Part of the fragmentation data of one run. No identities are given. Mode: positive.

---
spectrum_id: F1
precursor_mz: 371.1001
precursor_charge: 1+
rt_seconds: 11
data:
  127.9351: 10
  127.9625: 10
  128.0267: 10
  128.0443: 9
  143.0416: 15
  191.0962: 13
  191.1415: 12
  191.1697: 14
  191.7780: 13
  199.7914: 12
  262.8155: 12
  343.2693: 11
  348.9347: 9
  355.0690: 100

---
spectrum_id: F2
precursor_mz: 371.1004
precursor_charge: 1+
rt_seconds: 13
data:
  127.9099: 13
  127.9510: 13
  128.0622: 12
  143.0290: 10
  191.0532: 10
  191.0706: 11
  191.1072: 12
  191.1613: 10
  191.1856: 12
  191.2271: 12
  262.8047: 15
  341.4232: 41
  343.2577: 13
  355.0689: 100

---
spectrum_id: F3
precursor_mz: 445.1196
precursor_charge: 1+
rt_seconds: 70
data:
  127.9514: 13
  127.9683: 12
  128.0106: 19
  128.0400: 13
  128.0830: 13
  143.0314: 18
  191.1180: 14
  191.1398: 17
  191.1839: 14
  191.2218: 13
  262.8029: 12
  341.4241: 52
  343.2574: 14
  429.0882: 100

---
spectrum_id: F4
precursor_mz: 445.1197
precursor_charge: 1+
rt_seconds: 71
data:
  128.0184: 14
  128.0388: 16
  128.0901: 12
  128.1118: 12
  143.0256: 16
  191.1642: 17
  191.2298: 19
  262.8224: 15
  316.2139: 12
  341.0173: 15
  341.3688: 16
  341.4187: 53
  343.2787: 13
  429.0872: 100

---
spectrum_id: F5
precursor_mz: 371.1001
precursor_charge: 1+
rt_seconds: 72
data:
  127.9690: 11
  127.9785: 9
  128.0163: 8
  128.0489: 11
  128.0804: 9
  143.0283: 12
  191.1549: 8
  191.1670: 9
  191.2358: 10
  199.7855: 8
  262.8158: 12
  307.6684: 10
  343.2687: 12
  355.0687: 100

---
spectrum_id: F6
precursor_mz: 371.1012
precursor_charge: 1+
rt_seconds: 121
data:
  127.9772: 9
  127.9951: 10
  128.0260: 7
  128.0358: 8
  143.0386: 11
  191.1539: 10
  191.1918: 9
  191.2300: 11
  191.7755: 13
  262.8134: 11
  316.1409: 7
  341.4206: 14
  343.2642: 8
  355.0689: 100

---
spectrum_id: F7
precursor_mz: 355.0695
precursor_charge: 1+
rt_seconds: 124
data:
  127.9660: 14
  128.0411: 10
  143.0365: 12
  191.1548: 14
  191.1953: 15
  191.2247: 13
  191.7710: 16
  262.8133: 14
  266.9986: 34
  268.9794: 15
  285.0091: 100
  307.6851: 12
  341.4174: 45
  343.2620: 13

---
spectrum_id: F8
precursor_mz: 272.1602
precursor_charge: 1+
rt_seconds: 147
data:
  68.8800: 9
  68.8851: 10
  68.8967: 10
  70.9211: 9
  127.9350: 14
  127.9763: 10
  128.0111: 9
  143.0356: 11
  191.1030: 9
  191.1780: 11
  191.2047: 8
  191.7697: 10
  227.1017: 100
  262.8106: 9

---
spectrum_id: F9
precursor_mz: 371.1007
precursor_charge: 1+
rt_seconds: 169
data:
  127.9338: 7
  127.9580: 6
  127.9739: 9
  128.0058: 8
  128.0213: 6
  143.0231: 9
  191.0884: 6
  191.1404: 11
  191.2188: 9
  262.8087: 10
  343.2626: 10
  348.9077: 7
  353.1829: 6
  355.0692: 100

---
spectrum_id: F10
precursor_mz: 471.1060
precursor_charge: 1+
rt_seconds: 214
data:
  127.9730: 6
  127.9857: 6
  128.0051: 7
  128.0510: 7
  143.0373: 7
  191.1796: 6
  191.1866: 6
  191.2137: 7
  216.0889: 48
  262.8148: 7
  295.0740: 33
  343.2673: 9
  392.1204: 100
  467.2226: 16

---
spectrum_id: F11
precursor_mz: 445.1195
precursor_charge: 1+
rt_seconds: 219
data:
  127.9810: 13
  128.0126: 10
  128.0226: 10
  128.0556: 12
  143.0236: 12
  191.1762: 9
  191.1973: 9
  191.2146: 11
  191.2466: 12
  262.8131: 12
  341.0142: 9
  343.2668: 15
  359.0259: 9
  429.0873: 100

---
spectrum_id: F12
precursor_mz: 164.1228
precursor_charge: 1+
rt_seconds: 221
data:
  68.8874: 4
  68.8961: 4
  68.9046: 3
  68.9125: 3
  122.0264: 3
  122.0898: 4
  133.0834: 7
  134.0900: 9
  136.1056: 77
  137.1119: 100
  143.0274: 3
  145.0839: 10
  146.0900: 13

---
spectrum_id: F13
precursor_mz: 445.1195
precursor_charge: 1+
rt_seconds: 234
data:
  127.9749: 8
  127.9869: 9
  128.0123: 11
  128.0220: 11
  128.0667: 12
  143.0341: 11
  191.1410: 9
  191.2157: 16
  191.7679: 13
  262.8076: 10
  307.6798: 9
  341.0139: 8
  343.2600: 14
  429.0876: 100

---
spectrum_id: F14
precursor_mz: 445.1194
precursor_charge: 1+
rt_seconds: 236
data:
  127.9971: 12
  128.0212: 10
  128.1041: 14
  143.0305: 16
  191.1862: 9
  191.2326: 10
  199.7872: 13
  262.8119: 14
  341.0170: 11
  341.3694: 9
  341.4247: 45
  343.2619: 14
  359.0302: 9
  429.0881: 100

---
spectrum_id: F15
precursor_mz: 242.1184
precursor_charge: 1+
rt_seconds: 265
data:
  68.8818: 9
  68.8936: 13
  68.8989: 9
  70.9212: 9
  127.9450: 9
  127.9687: 9
  127.9952: 17
  128.0066: 12
  143.0291: 14
  167.0859: 100
  191.1014: 10
  191.1504: 11
  191.1752: 13
  191.1927: 16

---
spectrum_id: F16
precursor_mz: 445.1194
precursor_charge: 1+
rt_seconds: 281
data:
  127.9281: 10
  127.9934: 11
  128.0101: 13
  143.0346: 12
  191.0874: 16
  191.1975: 14
  191.2405: 15
  191.7677: 15
  209.0800: 16
  262.8008: 12
  307.6813: 14
  316.0088: 9
  343.2502: 14
  429.0876: 100

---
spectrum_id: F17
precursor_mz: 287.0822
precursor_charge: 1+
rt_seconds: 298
data:
  70.9210: 5
  127.9216: 6
  127.9631: 5
  143.0393: 5
  177.0670: 100
  191.0236: 4
  191.0463: 5
  191.0808: 8
  191.1240: 5
  191.1558: 5
  191.1950: 6
  191.7755: 5
  262.8037: 6
  270.0732: 13

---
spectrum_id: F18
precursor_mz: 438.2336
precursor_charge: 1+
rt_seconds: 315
data:
  127.9132: 8
  127.9343: 7
  127.9544: 6
  127.9864: 7
  143.0427: 7
  191.0592: 7
  191.0768: 6
  191.1892: 8
  191.2329: 6
  191.7797: 8
  199.7845: 6
  262.8086: 8
  343.2607: 7
  394.2446: 100

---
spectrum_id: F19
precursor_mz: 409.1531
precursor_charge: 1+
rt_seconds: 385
data:
  147.0436: 18
  165.0539: 5
  233.1167: 100
  262.8171: 3
  343.2694: 3

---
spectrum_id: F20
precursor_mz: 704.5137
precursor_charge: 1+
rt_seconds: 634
data:
  191.2329: 12
  199.7813: 10
  262.8082: 14
  307.6741: 9
  316.3347: 12
  341.4012: 11
  343.2587: 14
  467.2122: 32
  475.0013: 10
  572.1253: 29
  619.9069: 9
  620.0808: 9
  672.7872: 31
  687.4868: 100

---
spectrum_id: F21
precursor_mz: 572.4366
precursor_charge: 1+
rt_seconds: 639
data:
  170.9784: 6
  191.1759: 11
  191.1936: 12
  191.2166: 9
  199.7834: 7
  262.8071: 13
  281.0443: 6
  307.6773: 10
  316.1680: 10
  343.2553: 11
  348.9397: 8
  467.2099: 28
  474.9404: 8
  555.4091: 100

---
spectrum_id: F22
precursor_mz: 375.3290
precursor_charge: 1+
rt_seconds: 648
data:
  128.0177: 10
  128.0377: 10
  128.0810: 9
  128.0909: 8
  128.1027: 6
  143.0235: 8
  191.2116: 10
  191.2308: 10
  199.7829: 8
  211.2053: 20
  262.8195: 10
  313.2366: 100
  316.2318: 7
  343.2732: 12

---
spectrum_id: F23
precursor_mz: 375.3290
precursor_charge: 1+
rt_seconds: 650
data:
  128.0347: 10
  128.0474: 7
  128.0820: 9
  128.0919: 8
  128.1017: 9
  128.1127: 7
  128.1467: 6
  128.1653: 8
  143.0316: 13
  199.7858: 7
  211.2050: 26
  262.8126: 12
  313.2367: 100
  343.2679: 11

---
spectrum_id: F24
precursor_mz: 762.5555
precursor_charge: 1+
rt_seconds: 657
data:
  199.7845: 13
  262.8152: 12
  287.2602: 9
  316.1778: 9
  343.2702: 16
  348.9178: 9
  353.1828: 9
  467.2264: 36
  474.9130: 14
  572.0977: 31
  620.0031: 13
  672.8089: 31
  683.8770: 10
  745.5283: 100

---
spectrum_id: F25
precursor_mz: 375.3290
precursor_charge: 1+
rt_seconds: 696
data:
  127.9978: 22
  128.0213: 12
  128.0413: 13
  128.0746: 14
  143.0232: 17
  191.2016: 15
  211.2060: 24
  262.8173: 13
  313.2368: 100
  316.1760: 11
  316.3571: 13
  341.3814: 11
  343.2695: 11
  348.9195: 12

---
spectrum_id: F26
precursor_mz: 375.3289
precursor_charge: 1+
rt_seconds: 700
data:
  127.9974: 12
  128.0049: 9
  128.0308: 9
  128.0518: 10
  128.0605: 9
  128.0780: 15
  143.0287: 11
  191.2005: 15
  191.2340: 10
  211.2048: 25
  262.8120: 12
  307.6673: 13
  313.2366: 100
  343.2643: 12

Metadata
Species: Homo sapiens
Instrument: LTQ Orbitrap
Study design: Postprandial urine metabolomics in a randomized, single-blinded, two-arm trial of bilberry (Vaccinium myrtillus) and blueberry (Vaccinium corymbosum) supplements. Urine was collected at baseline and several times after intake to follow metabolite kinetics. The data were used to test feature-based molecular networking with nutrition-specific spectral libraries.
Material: urine
Time: 120 min
Treatment: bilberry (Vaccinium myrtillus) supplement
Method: positive ionization, DDA, LTQ Orbitrap
Project: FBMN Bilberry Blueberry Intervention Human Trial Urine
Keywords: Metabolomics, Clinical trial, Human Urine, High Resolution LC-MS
